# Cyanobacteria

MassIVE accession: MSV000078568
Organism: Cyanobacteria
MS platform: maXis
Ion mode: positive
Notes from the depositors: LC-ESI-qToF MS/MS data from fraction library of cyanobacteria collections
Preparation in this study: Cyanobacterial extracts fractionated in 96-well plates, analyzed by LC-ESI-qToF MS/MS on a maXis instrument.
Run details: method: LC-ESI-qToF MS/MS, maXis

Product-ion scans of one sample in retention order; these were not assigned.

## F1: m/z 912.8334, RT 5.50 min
strong (>30%): 466.924 468.916 470.913
medium (5-30%): 336.017 337.002 356.991 370.982 371.989 392.970 394.967 396.964 408.964 428.944 430.946 432.942 434.940 436.925 464.920 465.926 467.922 472.909 484.926

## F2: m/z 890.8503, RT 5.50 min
strong (>30%): 191.999 372.985 408.962 410.959 442.942 444.939 446.937 448.933
medium (5-30%): 193.996 335.010 337.007 339.002 370.992 374.982 406.968 409.965 411.964 412.960 443.945 445.939 447.937 449.939

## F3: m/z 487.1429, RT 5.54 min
strong (>30%): 159.107 167.990 177.092 190.031 191.045 196.969 201.099 211.024 214.036 221.084 222.059 231.127 232.986 355.154 379.178 406.959 407.178 411.170 426.289 446.927 456.237 472.266

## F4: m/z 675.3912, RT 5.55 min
strong (>30%): 349.198
medium (5-30%): 149.100 246.998 249.142 256.028 319.155 321.149 325.229 330.208 343.226 344.221 350.203 359.175 359.209 366.214 380.194 383.145 387.137 527.724 559.339 593.201 675.397

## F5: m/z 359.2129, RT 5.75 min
strong (>30%): 189.089 230.127 231.129
medium (5-30%): 105.072 128.013 135.078 149.056 150.065 154.126 159.080 159.115 184.094 215.138 216.770 233.153 242.130 247.128 271.130 318.242 340.214 341.205 342.229

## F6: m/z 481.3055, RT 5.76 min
strong (>30%): 235.130 291.195
medium (5-30%): 121.061 141.024 166.095 184.135 194.124 207.090 221.127 229.071 236.137 248.135 264.214 282.146 292.193 337.232 340.188 403.168 419.220 479.195 479.252 479.307

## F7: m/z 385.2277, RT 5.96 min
strong (>30%): 103.038 137.100 147.041 149.095 153.122 157.105 162.084 202.006 215.109 216.114 219.102 233.071 234.090 243.135 257.112 258.858 337.181 369.184 371.230 383.214 383.309 383.351

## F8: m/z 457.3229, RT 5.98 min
strong (>30%): 173.095 191.108 379.262 397.272
medium (5-30%): 166.132 173.134 175.110 189.124 191.149 192.111 224.158 225.133 227.143 265.204 296.239 331.152 336.261 342.259 366.286 398.276 439.319 439.357

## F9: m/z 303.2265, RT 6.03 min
strong (>30%): 301.140 303.230
medium (5-30%): 91.054 105.070 119.085 121.100 133.101 143.086 145.101 157.100 161.098 167.110 173.092 175.147 187.146 191.102 203.179 215.149 267.206 283.206 285.222 301.216

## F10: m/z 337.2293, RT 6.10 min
strong (>30%): 149.093 337.234
medium (5-30%): 96.090 121.062 165.084 168.111 193.120 194.128 195.138 199.066 217.121 222.152 223.129 224.035 234.172 239.165 262.163 263.160 277.213 319.225 320.226 335.214

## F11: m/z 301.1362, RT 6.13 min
strong (>30%): 57.020 93.072 117.073 119.086 121.040 121.100 143.085 145.103 149.100 159.130 163.116 173.097 175.147 183.118 185.133 187.147 199.149 205.126 211.160 237.181 258.147 259.130

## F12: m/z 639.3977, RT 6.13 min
strong (>30%): 74.954 151.109 169.106 191.066 227.102 237.010 245.112 245.140 297.240 301.143 320.226 325.246 358.240 359.220 361.233 371.209 393.325 397.175 422.230 447.226 495.220 501.979

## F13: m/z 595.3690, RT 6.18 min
strong (>30%): 113.095 127.037 134.103 162.943 188.156 197.128 243.113 262.095 291.231 313.237 325.135 349.085 364.069 438.164 452.042 463.321 482.691 505.258 509.267 519.322 547.274 593.026

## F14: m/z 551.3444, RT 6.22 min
strong (>30%): 126.064 187.106 199.091 221.110 228.150 232.105 269.085 273.132 280.863 342.132 345.258 351.163 355.022 363.176 406.254 425.196 447.314 471.306 475.124 491.135 505.226 549.332

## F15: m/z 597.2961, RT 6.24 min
strong (>30%): 595.382
medium (5-30%): 438.243 509.262 537.283 569.282 570.309
weak (<5%): 470.255 538.282 551.271 566.287 570.274

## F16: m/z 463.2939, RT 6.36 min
strong (>30%): 95.049 169.080 207.973 211.066 212.127 215.092 229.076 233.104 265.033 289.116 289.292 293.211 337.170 371.193 377.194 393.202 415.197 416.179 418.191 425.800 442.223 460.211

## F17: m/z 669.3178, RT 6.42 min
strong (>30%): 669.328
medium (5-30%): 234.050 251.178 262.856 291.268 321.202 325.224 339.208 341.198 401.941 435.215 466.358 470.153 535.267 551.288 571.220 577.301 595.292 596.297 597.311 635.215 641.297

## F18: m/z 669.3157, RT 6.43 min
strong (>30%): 595.287 596.288 609.320 610.301 624.281
medium (5-30%): 197.013 208.113 261.087 311.260 327.097 381.179 418.887 420.232 451.212 494.223 507.237 513.175 550.255 555.564 597.304 661.930 666.429

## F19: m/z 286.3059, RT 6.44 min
strong (>30%): 286.309
medium (5-30%): 122.104 165.064 185.859 202.198 209.117 218.113 220.931 265.911 268.214 269.274 284.292

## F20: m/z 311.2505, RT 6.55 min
strong (>30%): 265.145 283.153 309.240
medium (5-30%): 94.985 111.116 127.083 133.091 149.027 181.101 207.053 207.101 220.903 235.129 265.208 269.137 270.327 271.167 276.184 276.872 302.174 309.136 309.206

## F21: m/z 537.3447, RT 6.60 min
strong (>30%): 537.352
medium (5-30%): 137.019 157.145 174.101 245.128 248.144 268.113 281.087 300.954 311.198 354.221 391.228 434.236 435.256 440.952 453.239 481.332 495.308 496.279 497.319 497.361 535.290

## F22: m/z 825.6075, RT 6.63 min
strong (>30%): 311.254 537.351
medium (5-30%): 162.048 187.087 193.130 218.158 223.128 225.877 248.053 298.222 309.189 309.238 310.240 312.258 329.199 349.271 355.241 359.262 378.163 459.175 538.355 675.240

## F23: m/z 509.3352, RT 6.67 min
strong (>30%): 235.131 291.192 507.327
medium (5-30%): 121.063 156.998 165.057 194.125 207.099 228.138 236.132 239.129 292.196 309.200 365.266 366.279 368.282 425.259 430.380 440.890 463.339 507.202 507.792

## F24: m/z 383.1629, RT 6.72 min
strong (>30%): 383.168
medium (5-30%): 144.075 173.152 191.138 201.141 217.090 231.061 231.930 240.140 271.090 273.860 276.111 289.166 299.185 309.084 323.210 363.154 363.317 368.205 381.230 381.258 381.328

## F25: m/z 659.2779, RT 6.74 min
strong (>30%): 372.248 536.269 537.284 566.290 630.231 631.278 632.302 657.349
medium (5-30%): 133.988 247.132 321.256 472.668 509.288 510.316 538.282 539.285 543.194 553.315 558.216 579.306 580.302 657.278

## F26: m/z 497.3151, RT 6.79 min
strong (>30%): 437.266 438.270
medium (5-30%): 199.107 223.133 233.116 249.161 265.104 267.133 279.188 291.190 318.146 332.214 339.223 364.274 403.231 406.338 436.248 446.818 455.271 465.272 480.314 495.277

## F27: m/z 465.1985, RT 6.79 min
strong (>30%): 125.029 138.037 152.051 180.087 192.081 204.083 246.135 247.141 278.101 326.105
medium (5-30%): 139.042 164.054 165.062 167.057 190.065 214.150 218.098 232.113 236.122 328.090 463.294 463.304

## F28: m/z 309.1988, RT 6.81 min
strong (>30%): 111.038 136.051 194.910 210.128 221.152 229.858 241.208 292.224

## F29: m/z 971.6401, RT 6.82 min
strong (>30%): 437.266 497.325
medium (5-30%): 158.967 177.087 189.088 213.061 226.947 288.915 325.189 341.121 343.094 360.886 363.143 438.268 468.321 487.205 498.330 499.330 503.162 515.334 515.397 806.940

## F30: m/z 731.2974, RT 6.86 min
strong (>30%): 311.258 377.234 609.306 657.272 658.283
medium (5-30%): 149.097 234.163 340.153 378.230 536.277 557.222 563.265 608.296 610.315 634.314 635.315 637.326 659.290 660.281 686.290 728.462 729.447

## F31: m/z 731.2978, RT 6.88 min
strong (>30%): 535.277 563.271 608.297 609.302 637.290 638.294 657.276 658.277 659.273 727.459 728.451
medium (5-30%): 158.962 289.092 421.838 517.890 523.617 536.292 557.218 569.315 628.861 695.802 729.461

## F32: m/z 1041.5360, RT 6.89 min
strong (>30%): 753.291 754.294
medium (5-30%): 91.001 216.922 265.960 311.252 315.093 371.182 430.916 453.248 592.885 652.243 664.397 723.124 751.103 755.282 756.305 761.728 772.560 823.579 842.369 886.244

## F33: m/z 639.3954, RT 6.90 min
strong (>30%): 311.255 312.259
medium (5-30%): 153.077 183.099 211.110 217.204 246.891 261.023 270.977 274.140 288.928 313.260 314.052 349.176 351.182 470.132 495.446 497.220 503.345 512.955 535.281 622.419

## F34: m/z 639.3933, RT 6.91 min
strong (>30%): 311.255
medium (5-30%): 128.945 180.092 185.132 199.033 208.180 209.915 216.117 237.074 312.256 313.254 325.258 344.378 348.420 350.164 350.196 354.172 443.228 451.221 478.202 523.335 593.341

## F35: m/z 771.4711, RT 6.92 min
strong (>30%): 311.256
medium (5-30%): 121.099 151.092 175.108 191.072 301.117 309.203 310.206 312.262 322.195 346.128 367.121 403.303 480.341 481.371 485.305 509.243 522.916 566.886 678.803 696.753 767.358

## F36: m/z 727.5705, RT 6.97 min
strong (>30%): 311.255 312.263 439.320
medium (5-30%): 305.935 311.169 313.260 314.333 331.148 342.139 387.183 425.138 433.274 440.322 442.321 450.950 527.723 591.320 593.112 594.834 627.363 644.766 694.358

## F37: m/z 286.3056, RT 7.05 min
strong (>30%): 107.070 109.098 127.145 143.084 149.129 154.131 206.111 220.934 231.103 232.133 234.120 248.113 248.210 268.297 284.299 284.329
medium (5-30%): 181.012

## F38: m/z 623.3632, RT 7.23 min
strong (>30%): 311.256
medium (5-30%): 192.959 226.051 229.122 231.082 260.114 263.160 311.208 312.261 315.287 329.116 337.232 338.251 379.996 398.136 437.227 441.169 452.313 488.880 564.283 620.393 620.454

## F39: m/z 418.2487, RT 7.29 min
strong (>30%): 121.110 127.148 149.023 149.143 151.074 167.806 211.131 229.047 245.068 283.237 291.139 296.084 299.016 316.122 337.233 338.234 366.191 373.317 373.859 387.215 416.240 416.317

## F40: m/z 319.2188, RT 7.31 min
strong (>30%): 121.099 123.114 157.122 163.979 189.053 191.036 199.109 249.189 282.768 283.703 297.055 316.320 317.083 317.115 317.146 317.207 317.245

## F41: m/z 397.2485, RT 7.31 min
strong (>30%): 169.046 188.099 231.091 251.150 259.957 260.934 284.934 285.099 319.222 321.210 354.228 357.224 395.238

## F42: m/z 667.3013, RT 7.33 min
strong (>30%): 464.208 465.228 477.181 564.279 577.271 579.258 593.277 595.283 624.258 624.293 625.283 649.310 650.279 652.285 653.283
medium (5-30%): 402.373 522.288 550.257 569.325 581.312 606.241 621.272

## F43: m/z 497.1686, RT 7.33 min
strong (>30%): 125.028 138.039 139.043 145.097 153.053 164.056 165.062 166.069 170.013 190.070 192.076 200.166 204.081 214.167 218.100 226.955 246.128 247.134 278.102 310.076 358.078 494.561

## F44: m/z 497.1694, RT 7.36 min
strong (>30%): 125.027 138.037 165.070 246.137 247.138 279.104 495.567
medium (5-30%): 117.070 139.041 190.067 218.099 219.106 226.953 249.139 278.102 324.091 358.079 359.080 360.074 437.238 450.190 494.564

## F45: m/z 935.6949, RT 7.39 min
strong (>30%): 479.351 480.355
medium (5-30%): 481.358
weak (<5%): 226.959 479.447

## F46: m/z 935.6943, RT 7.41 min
strong (>30%): 479.349 480.352
medium (5-30%): 226.949 265.966 272.179 334.227 362.953 481.356
weak (<5%): 198.839 275.126 280.110 288.916 327.929 371.239 389.144 467.813 490.902 550.085 634.859 673.880 818.401 831.377

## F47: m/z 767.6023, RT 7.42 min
strong (>30%): 311.255
medium (5-30%): 270.115 312.263 313.263 639.421 704.275
weak (<5%): 194.116 267.078 293.208 296.115 311.352 427.230 481.270 498.889 763.453 765.517

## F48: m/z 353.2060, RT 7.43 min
strong (>30%): 353.211
medium (5-30%): 99.045 105.070 109.111 160.135 175.147 184.002 185.005 196.089 213.081 224.095 243.041 273.178 284.709 291.154 295.297 297.198 306.124 309.175 313.258 327.176 331.299

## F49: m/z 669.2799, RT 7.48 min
strong (>30%): 577.242 578.248 605.248 651.279
medium (5-30%): 183.111 215.018 273.180 291.201 297.185 417.300 491.202 531.182 549.203 579.246 596.268 606.238 642.303 651.140 652.281 666.411 667.324 667.414

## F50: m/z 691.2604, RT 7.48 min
strong (>30%): 231.106 275.195 355.105 375.254 377.196 380.096 439.285 457.517 500.211 555.196 556.194 570.227 595.306 599.222 602.241 617.233 618.236 645.225 661.266 673.283 673.358 689.302

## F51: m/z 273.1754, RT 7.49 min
strong (>30%): 230.219
medium (5-30%): 103.076 110.122 112.119 121.097 128.148 131.110 137.128 138.139 158.122 194.200 202.190 211.202 212.208 229.216 231.226 232.227 240.118 247.228 248.229 271.120
weak (<5%): 139.109

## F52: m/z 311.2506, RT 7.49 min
strong (>30%): 311.255
medium (5-30%): 229.215 248.194 266.204 267.164 273.183 285.175 291.172 303.189
weak (<5%): 98.975 121.062 205.053 207.101 211.205 225.169 250.186 257.195 266.265 267.206 270.154 275.200 297.281

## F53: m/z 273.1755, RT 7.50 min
strong (>30%): 230.220
medium (5-30%): 117.090 212.210 229.216 231.221 248.228
weak (<5%): 154.141 191.182 211.204 271.117

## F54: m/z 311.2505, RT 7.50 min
strong (>30%): 266.204 267.163 275.207 285.174 303.186
medium (5-30%): 161.099 182.114 191.122 211.209 220.883 229.216 248.189 257.191 266.702 268.166 268.700 276.200 286.178 286.711 309.127 309.200 309.235

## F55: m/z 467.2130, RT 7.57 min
strong (>30%): 138.035 151.048 165.064 180.086 190.066 191.069 195.137 206.090 232.117 247.138 278.097 280.100 286.128 295.142 323.263 326.105 327.117 339.886 400.136 444.871 463.777 465.460

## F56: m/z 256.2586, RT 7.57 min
strong (>30%): 111.118 158.157 196.907 213.186 229.077

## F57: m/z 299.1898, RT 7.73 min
strong (>30%): 95.084 107.081 123.118 139.109 150.068 158.065 166.918 167.155 168.144 171.136 176.055 194.205 210.111 219.135 219.208 251.197 257.249 280.234 282.160 283.308 297.174 297.226

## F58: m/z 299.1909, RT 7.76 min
strong (>30%): 101.003 107.087 123.118 127.154 135.117 137.138 139.113 149.133 150.134 152.155 154.128 167.139 168.162 181.162 215.178 219.217 221.116 237.221 238.223 243.203 263.237 297.175

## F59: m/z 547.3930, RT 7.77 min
strong (>30%): 293.179 311.189 329.198
medium (5-30%): 225.112 289.178 294.186 312.192 473.270 545.370 547.400
weak (<5%): 165.092 177.124 235.132 253.091 273.097 274.206 295.184 297.172 330.204 347.135 376.133

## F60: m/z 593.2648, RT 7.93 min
strong (>30%): 593.273
medium (5-30%): 477.223 478.192 478.231 505.220 521.254 525.293 536.221 537.278 547.238 549.248 550.251 565.274 566.251 575.261 576.258 578.249 579.253 580.265
weak (<5%): 492.238 521.206 564.260
